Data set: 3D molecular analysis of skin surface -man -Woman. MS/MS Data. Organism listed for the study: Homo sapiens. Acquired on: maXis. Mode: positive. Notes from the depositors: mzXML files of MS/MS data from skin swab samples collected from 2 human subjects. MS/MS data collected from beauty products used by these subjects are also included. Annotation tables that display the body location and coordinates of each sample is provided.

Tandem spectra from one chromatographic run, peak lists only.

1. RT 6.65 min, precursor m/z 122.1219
{"peaks": [[104.021,30],[104.962,37],[106.064,72],[107.073,100],[108.072,26],[116.121,8],[120.058,33],[120.080,28]]}

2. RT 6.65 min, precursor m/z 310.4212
{"peaks": [[126.142,28],[218.070,100],[220.787,15],[223.108,55],[225.127,90],[230.883,72],[248.964,77],[249.137,67],[258.859,67],[258.936,52],[267.169,95],[293.177,60]]}

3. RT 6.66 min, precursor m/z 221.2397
{"peaks": [[97.965,50],[122.103,30],[123.077,44],[138.903,41],[141.951,49],[146.101,62],[153.065,39],[190.051,56],[203.181,100],[204.185,60],[207.033,59],[215.034,57],[219.114,40],[219.194,37]]}

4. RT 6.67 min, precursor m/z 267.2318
{"peaks": [[111.112,81],[133.102,83],[175.117,89],[265.171,100]]}

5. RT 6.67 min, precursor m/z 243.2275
{"peaks": [[107.968,100],[113.094,49],[115.052,68],[123.077,75],[133.100,59],[135.079,62],[145.100,73],[147.079,52],[156.078,71],[171.174,56],[185.127,63],[211.113,62],[241.051,62],[241.163,65]]}

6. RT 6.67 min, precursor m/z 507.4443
{"peaks": [[125.054,85],[155.066,100],[273.922,49],[294.825,72],[306.906,72],[352.810,85],[421.213,77],[428.875,64],[439.146,70],[460.932,72],[463.169,64],[505.105,51],[505.210,62],[507.448,55]]}

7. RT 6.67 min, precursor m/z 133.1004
{"peaks": [[88.100,67],[93.057,100],[105.064,65],[106.061,89],[113.957,89],[118.050,56],[118.076,44]]}

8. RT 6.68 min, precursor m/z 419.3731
{"peaks": [[205.907,82],[240.200,57],[254.026,100],[270.116,84],[308.218,84],[311.191,45],[313.219,78],[321.142,80],[338.137,78],[377.211,78],[414.466,27],[416.351,63],[417.269,84],[417.374,73]]}

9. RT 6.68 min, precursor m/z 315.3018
{"peaks": [[202.020,24],[205.191,62],[266.917,51],[273.096,32],[275.160,54],[275.185,66],[277.155,59],[283.903,49],[304.128,100],[313.135,65],[313.209,45],[313.357,46]]}

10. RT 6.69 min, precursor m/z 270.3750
{"peaks": [[99.051,62],[112.953,73],[133.981,91],[135.005,71],[158.960,77],[158.980,71],[176.965,66],[178.878,73],[202.988,100],[212.900,73],[229.152,77],[229.975,70],[233.075,64],[268.183,64]]}

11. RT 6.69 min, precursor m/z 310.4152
{"peaks": [[134.998,100],[225.794,13],[254.124,87],[271.196,29]]}

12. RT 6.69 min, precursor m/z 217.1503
{"peaks": [[89.111,69],[96.922,46],[119.079,73],[145.093,75],[157.089,66],[185.038,78],[189.974,100],[215.051,63],[215.092,80]]}

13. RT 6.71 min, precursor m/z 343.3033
{"peaks": [[226.135,63],[248.767,28],[261.073,70],[261.101,20],[278.153,63],[301.780,30],[341.122,100],[341.210,67],[341.268,74],[341.386,74]]}

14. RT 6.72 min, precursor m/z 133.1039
{"peaks": [[103.958,68],[105.058,75],[106.064,100],[118.048,57],[131.165,73],[133.102,63]]}

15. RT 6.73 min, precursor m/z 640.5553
{"peaks": [[135.003,96],[226.947,88],[233.017,69],[246.991,76],[392.964,69],[403.018,65],[418.327,94],[461.778,73],[475.904,76],[506.060,100],[548.112,88],[596.853,100],[616.178,76],[638.387,75]]}

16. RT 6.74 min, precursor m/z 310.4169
{"peaks": [[111.116,100],[251.142,36],[254.032,68],[267.077,76],[271.157,59]]}

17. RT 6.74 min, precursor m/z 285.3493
{"peaks": [[109.098,72],[153.125,88],[169.191,66],[221.071,54],[243.167,74],[283.026,82],[283.116,68],[283.163,100]]}

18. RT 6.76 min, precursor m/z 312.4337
{"peaks": [[135.013,16],[161.982,22],[216.176,7],[226.952,23],[257.152,12],[310.348,100]]}

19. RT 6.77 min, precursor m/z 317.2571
{"peaks": [[135.001,28],[258.117,45],[260.938,9],[261.134,32],[276.156,34],[277.198,33],[315.110,36],[315.138,32],[315.172,31],[315.225,100]]}

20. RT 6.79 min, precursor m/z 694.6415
{"peaks": [[226.952,61],[270.983,65],[304.822,71],[362.931,56],[468.882,65],[490.966,66],[545.029,68],[562.058,76],[595.096,61],[595.411,79],[611.614,100],[629.935,52],[676.186,53],[687.580,56]]}

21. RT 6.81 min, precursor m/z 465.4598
{"peaks": [[157.082,34],[197.079,32],[208.031,51],[226.953,38],[234.870,50],[261.916,47],[314.990,38],[335.873,31],[372.108,49],[399.957,47],[423.233,40],[425.705,51],[463.287,100],[463.769,50]]}

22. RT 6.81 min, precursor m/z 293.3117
{"peaks": [[136.103,25],[140.109,48],[142.120,35],[158.963,25],[160.134,100],[161.141,34],[196.011,19],[229.954,24],[273.227,53],[274.304,7],[275.122,3]]}

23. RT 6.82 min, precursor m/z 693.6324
{"peaks": [[158.963,82],[226.953,70],[266.986,65],[294.955,82],[307.060,90],[315.008,100],[382.843,77],[518.951,70],[560.842,63],[579.258,58],[645.915,62],[646.876,68],[688.034,83],[691.425,62]]}

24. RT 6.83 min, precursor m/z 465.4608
{"peaks": [[80.946,10],[157.090,100],[242.918,56],[245.003,52],[255.051,76],[327.215,50],[351.149,66],[362.939,37],[368.120,61],[407.095,65],[463.279,89],[463.320,74],[463.787,66]]}

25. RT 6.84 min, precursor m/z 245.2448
{"peaks": [[116.063,73],[116.965,48],[121.101,77],[123.077,65],[133.102,70],[145.009,39],[173.132,74],[177.158,61],[194.130,100],[203.017,47],[229.218,94],[230.204,58],[243.042,55],[243.185,70]]}

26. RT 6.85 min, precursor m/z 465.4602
{"peaks": [[137.129,23],[238.224,35],[332.948,11],[385.198,22],[419.182,25],[424.212,22],[444.328,6],[445.309,17],[457.330,4],[463.208,21],[463.299,100],[463.358,23],[463.782,22]]}

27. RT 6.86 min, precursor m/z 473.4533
{"peaks": [[135.001,74],[176.962,34],[270.986,60],[281.241,68],[350.013,66],[385.838,80],[410.841,100],[414.276,48],[434.074,62],[435.206,34],[457.466,74]]}

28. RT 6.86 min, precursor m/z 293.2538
{"peaks": [[115.965,51],[122.090,71],[134.964,56],[140.106,76],[142.123,65],[143.120,56],[160.132,100],[226.946,56],[251.155,72],[252.168,71],[273.103,51],[273.222,79],[274.262,82],[291.218,60]]}

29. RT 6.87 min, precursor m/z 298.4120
{"peaks": [[256.961,16],[257.248,100],[258.245,46],[281.048,9]]}

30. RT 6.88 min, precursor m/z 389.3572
{"peaks": [[167.055,67],[205.160,80],[207.042,80],[224.063,82],[225.046,78],[226.051,69],[227.036,82],[254.870,100],[281.051,90],[284.036,82],[297.076,76],[356.137,92],[371.103,82],[387.220,92]]}

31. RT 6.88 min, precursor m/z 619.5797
{"peaks": [[226.955,75],[270.976,100],[290.224,87],[315.007,79],[330.831,70],[378.046,73],[389.254,78],[465.210,79],[469.908,81],[527.745,86],[543.766,67],[553.937,87],[574.890,62],[615.374,65]]}

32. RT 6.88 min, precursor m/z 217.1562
{"peaks": [[92.952,77],[124.987,73],[137.127,62],[144.906,73],[175.971,50],[215.051,100]]}

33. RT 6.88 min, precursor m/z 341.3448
{"peaks": [[240.224,31],[264.903,76],[275.185,16],[282.909,71],[283.173,100],[284.175,74],[295.167,74],[300.216,76],[301.915,61],[322.288,76],[339.386,76]]}

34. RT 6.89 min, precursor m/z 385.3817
{"peaks": [[107.085,72],[130.994,59],[132.988,100],[193.883,63],[225.038,56],[297.077,69],[316.043,78],[338.906,43],[360.234,61],[383.272,83]]}

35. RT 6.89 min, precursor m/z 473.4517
{"peaks": [[185.092,40],[270.973,100],[288.924,27],[303.965,34],[308.945,40],[310.935,27],[321.970,29],[360.872,27],[364.954,36],[411.099,34],[413.211,37],[426.904,34],[447.070,30],[471.293,34]]}

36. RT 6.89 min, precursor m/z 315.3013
{"peaks": [[131.001,49],[141.956,53],[151.081,38],[257.191,53],[258.191,44],[300.954,57],[313.208,59],[313.359,100]]}

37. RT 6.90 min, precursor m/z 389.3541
{"peaks": [[119.082,71],[149.023,71],[207.034,100],[224.033,84],[277.003,83],[297.087,76],[298.890,79],[308.162,72],[313.315,79],[323.926,76],[335.104,86],[369.346,84],[374.361,78],[387.105,81]]}

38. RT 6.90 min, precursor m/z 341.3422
{"peaks": [[244.026,65],[272.134,100],[282.106,87],[338.097,35],[339.210,71],[339.298,33]]}

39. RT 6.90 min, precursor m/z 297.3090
{"peaks": [[171.021,72],[176.973,84],[196.976,84],[207.096,82],[211.171,100],[226.078,66],[235.209,96],[239.232,58],[255.273,62],[257.188,84],[257.252,94],[270.122,62],[281.061,86],[295.204,70]]}

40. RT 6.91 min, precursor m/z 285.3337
{"peaks": [[111.118,37],[119.088,38],[181.158,23],[204.855,39],[216.925,26],[223.938,16],[265.246,29],[267.171,24],[269.181,29],[283.180,35],[285.335,100]]}

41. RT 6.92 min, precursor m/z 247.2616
{"peaks": [[109.098,35],[122.103,53],[123.081,35],[131.086,41],[135.077,34],[135.109,33],[145.105,53],[183.986,39],[189.166,33],[191.142,37],[229.189,32],[229.212,51],[245.095,68],[245.189,100]]}

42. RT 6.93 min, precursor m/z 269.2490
{"peaks": [[118.001,71],[125.129,100],[169.098,20],[199.020,70],[227.177,77],[229.125,25]]}

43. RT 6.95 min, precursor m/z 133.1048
{"peaks": [[102.050,31],[106.060,98],[113.957,100],[115.958,51],[117.043,59],[118.053,98],[131.058,29]]}

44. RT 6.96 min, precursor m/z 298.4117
{"peaks": [[124.117,100],[138.097,45],[165.985,73],[179.139,59],[217.964,50],[257.239,89],[258.181,46],[258.245,64],[261.221,93],[264.213,64],[275.264,48],[294.985,84],[296.207,48]]}

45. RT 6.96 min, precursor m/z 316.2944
{"peaks": [[129.985,52],[253.896,51],[257.188,59],[264.890,56],[267.981,29],[269.870,29],[300.216,45],[313.367,36],[314.206,53],[314.342,59],[314.367,100]]}

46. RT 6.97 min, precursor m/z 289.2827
{"peaks": [[103.053,59],[105.070,49],[113.052,100],[113.078,65],[127.071,51],[161.064,79],[197.152,60],[205.203,68],[227.183,55],[247.200,63],[270.197,47],[271.212,53],[273.225,75],[287.069,100]]}

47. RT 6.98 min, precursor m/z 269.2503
{"peaks": [[121.098,58],[133.983,90],[158.103,76],[182.113,100],[201.062,70],[237.114,82],[253.189,84]]}

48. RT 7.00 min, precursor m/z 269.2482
{"peaks": [[101.989,66],[130.069,58],[135.001,94],[158.960,71],[160.124,71],[172.128,58],[177.010,71],[201.130,69],[203.136,61],[207.117,69],[242.168,100],[253.194,69],[254.197,60],[267.164,63]]}

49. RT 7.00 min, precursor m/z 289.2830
{"peaks": [[103.053,100],[119.084,46],[139.077,39],[140.111,79],[149.135,54],[163.146,89],[229.154,80],[231.174,68],[269.188,54],[270.188,57],[273.218,89],[287.074,82]]}

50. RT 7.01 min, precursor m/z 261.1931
{"peaks": [[124.894,38],[158.973,25],[199.146,47],[199.947,16],[208.924,12],[218.120,33],[259.079,37],[259.125,30],[259.189,44],[259.211,100]]}

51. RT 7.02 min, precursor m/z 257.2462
{"peaks": [[203.198,100],[255.146,64]]}

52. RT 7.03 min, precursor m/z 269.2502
{"peaks": [[116.065,62],[120.082,79],[129.068,77],[139.112,47],[144.091,89],[145.060,68],[147.079,55],[157.097,83],[175.114,85],[182.072,77],[197.132,77],[211.113,81],[214.162,100],[247.053,51]]}

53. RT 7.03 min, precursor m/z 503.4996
{"peaks": [[134.994,10],[137.080,9],[243.948,10],[257.186,35],[269.188,100],[270.188,9],[275.195,10],[307.154,11],[367.261,12],[370.927,13],[389.089,12],[443.200,14],[462.296,9],[501.238,8]]}

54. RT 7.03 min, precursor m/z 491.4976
{"peaks": [[201.060,16],[217.982,15],[244.172,16],[257.186,100],[258.190,26],[270.983,14],[275.194,18],[276.206,16],[281.909,14],[292.027,16],[353.947,14],[404.693,14],[425.209,16],[426.226,17]]}

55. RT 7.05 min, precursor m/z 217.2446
{"peaks": [[123.114,100],[133.098,79],[148.020,85],[187.108,91],[201.161,55],[215.081,76]]}

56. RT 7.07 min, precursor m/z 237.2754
{"peaks": [[95.082,22],[99.081,20],[107.966,23],[109.101,43],[110.108,22],[123.113,44],[137.129,38],[139.116,20],[177.013,23],[192.186,22],[193.196,64],[217.193,42],[219.211,33],[235.205,100]]}

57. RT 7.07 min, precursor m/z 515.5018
{"peaks": [[159.015,9],[234.913,13],[242.918,13],[255.938,10],[267.119,14],[269.186,100],[270.189,14],[287.200,40],[296.193,12],[316.000,11],[365.019,10],[443.891,14],[473.117,9],[513.278,14]]}

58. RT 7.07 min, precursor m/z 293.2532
{"peaks": [[133.063,30],[142.115,22],[148.929,23],[158.960,26],[160.132,100],[161.056,23],[166.988,22],[167.995,37],[221.272,27],[226.955,20],[263.176,24],[263.193,29],[265.103,25],[273.215,24]]}

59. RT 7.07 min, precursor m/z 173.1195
{"peaks": [[154.999,91],[159.100,57],[171.065,100]]}

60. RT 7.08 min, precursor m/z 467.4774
{"peaks": [[143.177,11],[157.089,41],[219.978,36],[385.237,14],[396.050,28],[409.164,32],[415.236,35],[449.151,37],[460.053,11],[464.326,28],[465.355,100]]}

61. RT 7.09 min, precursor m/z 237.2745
{"peaks": [[93.071,26],[107.081,55],[121.098,28],[135.123,22],[137.128,23],[141.133,32],[149.128,24],[153.127,24],[163.145,26],[193.192,63],[217.193,68],[219.207,45],[235.084,24],[235.204,100]]}

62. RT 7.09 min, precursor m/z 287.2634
{"peaks": [[112.963,20],[145.103,25],[162.900,21],[172.061,23],[215.048,22],[229.196,31],[247.210,53],[269.187,100],[270.195,32],[270.276,25],[272.209,21],[284.293,24],[285.125,19],[285.332,25]]}

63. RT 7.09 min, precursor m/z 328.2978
{"peaks": [[120.052,31],[161.026,30],[236.202,23],[266.178,32],[269.187,100],[270.191,21],[275.196,31],[284.187,20],[284.222,24],[287.193,21],[293.191,25],[294.193,25],[295.699,42],[296.704,23]]}

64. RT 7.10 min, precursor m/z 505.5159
{"peaks": [[220.932,9],[257.147,9],[257.185,40],[259.198,11],[269.188,100],[270.194,19],[271.191,11],[275.196,14],[369.167,11],[370.157,9],[382.294,14],[391.762,13],[399.284,11],[466.245,9]]}

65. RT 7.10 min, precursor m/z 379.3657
{"peaks": [[107.960,44],[133.073,52],[143.955,62],[158.965,70],[167.988,75],[230.908,77],[240.003,69],[255.096,83],[309.999,100],[337.180,41],[359.249,70],[359.770,86],[364.126,48],[377.818,59]]}

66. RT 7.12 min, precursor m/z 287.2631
{"peaks": [[121.096,14],[139.112,17],[144.103,14],[161.130,14],[187.035,15],[217.125,13],[247.206,51],[248.203,13],[248.235,16],[268.239,14],[269.188,100],[270.192,21],[275.192,19],[285.335,24]]}

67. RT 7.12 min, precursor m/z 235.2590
{"peaks": [[91.056,10],[93.069,10],[95.084,12],[107.084,12],[109.099,20],[119.084,11],[123.117,15],[133.098,15],[135.118,14],[175.149,12],[177.166,23],[193.189,18],[217.195,100],[218.197,40]]}

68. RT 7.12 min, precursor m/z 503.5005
{"peaks": [[159.076,3],[188.120,3],[257.188,100],[258.191,23],[269.188,44],[269.248,3],[270.190,9],[275.197,5],[287.195,9],[288.194,5],[383.268,4],[383.777,4],[398.294,4],[398.788,3]]}

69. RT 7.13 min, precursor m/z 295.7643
{"peaks": [[115.963,27],[145.069,34],[160.131,33],[161.133,34],[166.087,35],[231.129,27],[235.167,28],[235.228,33],[239.248,35],[255.080,34],[257.188,100],[284.186,95],[284.216,39],[287.701,57]]}

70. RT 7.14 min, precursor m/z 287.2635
{"peaks": [[111.114,24],[125.132,20],[130.078,19],[137.096,17],[167.135,20],[243.076,17],[247.199,17],[255.194,24],[260.177,22],[268.161,23],[269.186,100],[270.197,32],[275.188,25],[280.694,25]]}

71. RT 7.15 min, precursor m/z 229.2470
{"peaks": [[107.924,75],[133.098,75],[139.991,71],[145.098,84],[153.127,100],[161.132,84],[162.131,80],[163.935,77],[186.961,73],[191.186,88],[195.104,93],[199.152,86],[210.945,84],[227.144,91]]}

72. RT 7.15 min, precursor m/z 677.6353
{"peaks": [[136.013,100],[269.165,66],[270.976,87],[271.986,73],[331.207,58],[389.258,46],[438.950,44],[451.110,69],[458.931,72],[472.914,48],[474.972,52],[505.336,51],[512.359,49],[636.112,59]]}

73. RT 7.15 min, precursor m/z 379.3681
{"peaks": [[111.037,89],[129.068,63],[133.036,70],[133.075,75],[215.048,63],[254.176,77],[269.185,98],[282.213,88],[294.944,91],[319.871,91],[321.118,68],[321.203,63],[343.231,100],[361.235,68]]}

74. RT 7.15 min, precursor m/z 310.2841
{"peaks": [[143.027,3],[151.066,3],[182.099,4],[190.029,3],[259.189,4],[269.187,100],[269.273,4],[270.189,14],[270.227,3],[284.689,3],[285.192,3],[287.199,22],[288.199,9],[308.191,3]]}

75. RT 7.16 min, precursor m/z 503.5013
{"peaks": [[216.914,2],[243.116,2],[250.150,3],[257.187,100],[257.223,6],[258.191,17],[269.188,44],[270.185,10],[271.188,4],[275.191,3],[287.196,3],[432.910,4],[437.238,3],[441.296,3]]}

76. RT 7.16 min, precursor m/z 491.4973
{"peaks": [[89.057,8],[174.134,7],[244.175,11],[247.163,7],[247.203,30],[257.187,100],[258.188,22],[259.189,8],[259.766,7],[275.188,7],[341.232,11],[342.969,7],[365.030,13],[447.907,9]]}

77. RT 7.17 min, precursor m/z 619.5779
{"peaks": [[209.048,83],[297.173,83],[310.307,100],[313.205,88],[369.916,71],[380.165,58],[388.222,96],[426.998,92],[430.905,81],[488.856,85],[504.830,69],[570.846,94],[582.331,90],[598.113,75]]}

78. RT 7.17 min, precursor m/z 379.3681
{"peaks": [[107.967,93],[155.884,82],[226.949,100],[270.322,65],[308.882,58],[319.156,89],[337.183,58],[363.155,25],[363.291,95],[377.265,71]]}

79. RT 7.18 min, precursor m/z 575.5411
{"peaks": [[193.113,94],[237.932,55],[394.970,85],[429.085,58],[447.262,74],[457.819,60],[461.937,85],[467.375,58],[478.926,34],[493.937,52],[505.738,38],[573.259,31],[573.345,100],[573.435,72]]}

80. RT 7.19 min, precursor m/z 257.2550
{"peaks": [[111.085,78],[182.803,13],[189.016,78],[202.091,100],[202.957,92],[207.085,78],[213.156,87]]}

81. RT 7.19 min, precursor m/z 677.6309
{"peaks": [[158.966,75],[221.148,100],[226.943,64],[270.976,57],[273.975,61],[302.125,51],[307.042,66],[308.868,52],[362.931,52],[406.926,52],[430.921,64],[470.775,64],[592.869,52],[622.442,57]]}

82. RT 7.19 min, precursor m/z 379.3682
{"peaks": [[129.046,80],[163.836,60],[167.068,65],[243.980,64],[266.147,56],[268.281,100],[296.323,60],[301.873,62],[310.374,55],[320.020,62],[332.918,53],[337.176,62],[348.184,73],[377.224,64]]}

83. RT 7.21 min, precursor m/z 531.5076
{"peaks": [[200.955,88],[237.865,86],[264.932,59],[285.152,73],[354.019,78],[397.180,65],[433.279,82],[442.953,88],[455.006,100],[487.823,82],[489.301,82],[513.098,82],[528.435,59],[529.277,61]]}

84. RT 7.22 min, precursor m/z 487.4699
{"peaks": [[122.022,64],[137.094,56],[222.022,52],[269.184,100],[272.242,37],[352.893,40],[405.791,42],[420.878,34],[426.020,47],[468.791,48],[470.831,47],[485.268,85],[485.777,53],[485.811,78]]}

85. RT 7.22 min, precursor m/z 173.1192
{"peaks": [[132.003,100],[132.949,39],[133.001,26],[158.116,62],[161.094,88],[171.060,39],[171.138,59]]}

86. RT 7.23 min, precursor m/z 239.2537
{"peaks": [[111.114,24],[119.088,30],[121.109,26],[123.079,26],[123.110,26],[133.100,24],[147.118,44],[155.113,24],[179.180,26],[180.147,38],[197.169,28],[203.171,25],[204.180,27],[221.192,100]]}

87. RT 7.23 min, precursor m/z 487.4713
{"peaks": [[133.098,100],[189.161,92],[194.937,79],[253.063,60],[261.089,83],[288.931,94],[354.214,65],[364.913,63],[403.810,75],[442.200,77],[452.544,65],[484.809,65],[485.104,85],[485.286,96]]}

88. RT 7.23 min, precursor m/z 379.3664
{"peaks": [[209.120,93],[217.198,100],[264.932,98],[336.201,59],[340.134,34],[341.115,80],[377.138,54]]}

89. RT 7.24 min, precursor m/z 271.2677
{"peaks": [[133.100,47],[142.079,47],[158.105,44],[163.146,37],[168.093,40],[187.144,39],[208.120,43],[229.158,46],[229.194,55],[254.193,39],[262.180,43],[268.258,55],[269.103,43],[269.191,100]]}

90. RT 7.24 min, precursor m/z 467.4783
{"peaks": [[157.084,100],[224.159,60],[265.963,45],[329.020,45],[334.020,55],[342.388,55],[371.038,45],[393.837,65],[405.190,52],[410.994,71],[432.087,47],[464.279,57],[465.336,59],[465.370,63]]}

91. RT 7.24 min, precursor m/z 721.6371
{"peaks": [[158.963,64],[226.957,100],[332.911,68],[530.015,62],[550.935,64],[587.833,70],[650.738,62],[666.202,86],[677.321,64],[705.428,61],[709.269,83],[718.599,79],[719.426,71],[719.482,62]]}
